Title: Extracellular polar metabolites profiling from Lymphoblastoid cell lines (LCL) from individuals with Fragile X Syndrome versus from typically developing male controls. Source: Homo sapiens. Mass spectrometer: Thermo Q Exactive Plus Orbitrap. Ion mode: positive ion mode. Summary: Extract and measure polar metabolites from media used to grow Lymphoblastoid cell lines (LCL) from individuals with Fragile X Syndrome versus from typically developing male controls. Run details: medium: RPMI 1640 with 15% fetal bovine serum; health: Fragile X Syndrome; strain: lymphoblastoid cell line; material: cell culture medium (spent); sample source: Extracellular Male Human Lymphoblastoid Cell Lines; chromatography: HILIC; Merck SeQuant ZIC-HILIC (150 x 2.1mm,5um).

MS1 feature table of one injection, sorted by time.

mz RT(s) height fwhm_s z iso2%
862.277 149 3.3e5 6 1 -
162.091 149 3.3e5 7 - -
256.175 149 2.2e5 4 - -
133.086 149 2.1e5 12 - -
907.335 149 2.1e5 6 - -
192.159 149 2.0e5 6 - -
325.121 149 1.9e5 6 - -
284.206 149 1.8e5 7 - -
89.060 149 1.7e5 20 - -
306.263 149 1.7e5 7 - -
316.248 149 1.4e5 6 - -
271.165 149 1.3e5 6 - -
471.158 149 1.2e5 6 - -
320.242 149 1.2e5 4 - -
261.130 149 1.1e5 7 - -
120.081 149 9.9e4 10 - -
202.144 149 9.9e4 6 - -
198.149 149 9.1e4 9 - -
163.123 149 8.0e4 9 - -
279.116 149 7.5e4 26 - -
174.112 149 6.5e4 20 - -
215.978 149 6.0e4 9 - -
181.097 149 5.7e4 47 - -
186.185 149 4.1e4 64 - -
132.981 149 4.1e4 33 - -
192.102 149 3.8e4 9 - -
288.216 150 1.8e5 6 - -
232.108 150 1.1e5 15 - -
129.055 150 6.0e4 58 - -
208.097 150 5.2e4 26 - -
117.960 150 4.8e4 132 - -
225.123 150 4.4e4 81 - -
274.201 152 1.3e5 13 - -
258.079 152 1.1e5 12 - -
158.081 152 4.4e4 15 - -
307.086 153 5.3e4 19 - -
211.180 153 3.7e4 31 - -
181.014 153 2.7e4 9 - -
105.111 155 1.3e5 49 - -
296.135 155 6.1e4 19 - -
145.076 155 3.7e4 7 - -
231.206 155 3.6e4 7 - -
174.149 155 3.6e4 29 - -
144.048 156 1.4e5 12 - -
74.098 156 1.1e5 9 - -
120.102 156 8.4e4 132 - -
154.912 156 4.0e4 34 - -
198.124 156 3.7e4 32 - -
193.097 156 2.9e4 13 - -
240.180 157 1.0e5 20 - -
111.067 157 5.2e4 39 - -
146.081 157 4.9e4 52 - -
110.097 157 4.8e4 44 - -
186.124 157 4.5e4 80 - -
160.984 157 4.3e4 63 - -
130.164 157 3.2e4 31 - -
150.112 157 2.6e4 13 - -
137.082 159 1.7e5 143 - -
242.284 159 1.5e5 16 - -
76.040 159 1.1e5 32 - -
217.104 159 1.1e5 15 - -
249.134 159 1.1e5 23 - -
360.362 159 9.4e4 31 - -
185.128 159 6.0e4 29 - -
100.087 159 5.1e4 110 - -
124.042 159 4.8e4 16 - -
176.093 159 4.4e4 42 - -
122.060 159 4.3e4 38 - -
169.072 159 4.2e4 29 - -
169.108 159 4.1e4 45 - -
121.076 159 4.1e4 123 - -
145.108 159 4.0e4 7 - -
205.108 159 3.7e4 45 - -
99.067 159 3.6e4 61 - -
168.102 159 3.2e4 13 - -
207.124 159 3.2e4 7 - -
161.165 159 2.8e4 13 - -
178.086 160 1.1e5 29 - -
238.045 160 7.2e4 32 - -
311.080 160 6.0e4 17 - -
188.129 160 4.7e4 67 - -
113.112 160 4.1e4 13 - -
114.104 160 3.7e4 45 - -
161.082 160 3.6e4 20 - -
206.103 160 3.6e4 19 - -
181.133 160 3.6e4 42 - -
127.039 162 2.9e5 15 - -
142.050 162 8.8e4 13 - -
234.918 162 3.9e4 32 - -
237.134 162 3.8e4 23 - -
126.077 162 3.7e4 19 - -
154.123 162 3.6e4 13 - -
206.154 162 3.5e4 23 - -
144.113 162 3.4e4 20 - -
183.113 163 3.7e4 34 - -
213.159 165 3.8e4 35 - -
133.076 165 3.6e4 42 - -
141.077 165 3.5e4 15 - -
286.237 165 2.7e4 17 - -
227.175 166 6.6e4 25 - -
